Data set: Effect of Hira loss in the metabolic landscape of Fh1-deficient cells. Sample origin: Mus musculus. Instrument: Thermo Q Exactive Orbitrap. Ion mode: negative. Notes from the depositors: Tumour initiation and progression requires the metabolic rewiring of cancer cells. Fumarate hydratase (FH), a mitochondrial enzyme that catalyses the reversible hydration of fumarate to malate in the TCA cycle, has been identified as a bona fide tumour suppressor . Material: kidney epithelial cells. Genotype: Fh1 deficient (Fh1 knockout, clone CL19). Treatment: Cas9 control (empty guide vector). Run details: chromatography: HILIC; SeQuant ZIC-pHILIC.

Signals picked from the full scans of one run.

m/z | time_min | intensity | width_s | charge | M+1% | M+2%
197.082 | 7.67 | 7.3e4 | 52 | - | - | -
138.020 | 7.69 | 8.8e5 | 535 | - | - | -
203.054 | 7.69 | 3.8e5 | 13 | - | - | -
178.841 | 7.69 | 1.8e5 | 14 | - | - | -
86.025 | 7.69 | 1.5e5 | 79 | - | - | -
92.022 | 7.69 | 1.2e5 | 60 | - | - | -
177.092 | 7.69 | 9.9e4 | 48 | - | - | -
224.078 | 7.69 | 9.5e4 | 12 | - | - | -
262.996 | 7.71 | 8.1e5 | 24 | 1 | 9 | -
103.999 | 7.71 | 7.9e5 | 14 | - | - | -
392.161 | 7.71 | 6.8e5 | 13 | 1 | 19 | 8
85.029 | 7.71 | 3.7e5 | 7 | - | - | -
163.062 | 7.71 | 3.0e5 | 31 | - | - | -
175.073 | 7.71 | 1.8e5 | 12 | - | - | -
363.152 | 7.71 | 1.5e5 | 12 | - | - | -
125.900 | 7.71 | 1.4e5 | 8 | - | - | -
155.108 | 7.71 | 1.2e5 | 79 | - | - | -
122.033 | 7.71 | 1.0e5 | 65 | - | - | -
260.998 | 7.73 | 8.1e5 | 27 | - | - | -
80.917 | 7.73 | 2.2e5 | 12 | - | - | -
92.786 | 7.73 | 2.0e5 | 15 | - | - | -
419.205 | 7.73 | 1.6e5 | 23 | - | - | -
374.145 | 7.73 | 9.6e4 | 14 | - | - | -
503.208 | 7.73 | 8.3e4 | 5 | - | - | -
603.248 | 7.73 | 7.4e4 | 16 | - | - | -
625.230 | 7.73 | 7.1e4 | 14 | - | - | -
385.134 | 7.73 | 7.1e4 | 14 | - | - | -
325.095 | 7.75 | 7.2e5 | 14 | 1 | 13 | -
135.971 | 7.75 | 2.4e5 | 100 | - | - | -
324.099 | 7.75 | 1.9e5 | 14 | - | - | -
94.038 | 7.77 | 1.2e5 | 13 | - | - | -
259.131 | 7.77 | 9.8e4 | 7 | - | - | -
93.001 | 7.77 | 9.1e4 | 62 | - | - | -
241.218 | 7.77 | 7.1e4 | 40 | - | - | -
181.029 | 7.79 | 4.6e5 | 16 | - | - | -
300.131 | 7.79 | 1.5e5 | 22 | - | - | -
420.189 | 7.79 | 1.5e5 | 19 | 1 | 36 | -
199.134 | 7.79 | 8.9e4 | 55 | - | - | -
393.081 | 7.79 | 7.5e4 | 9 | - | - | -
244.068 | 7.81 | 6.2e5 | 21 | - | - | -
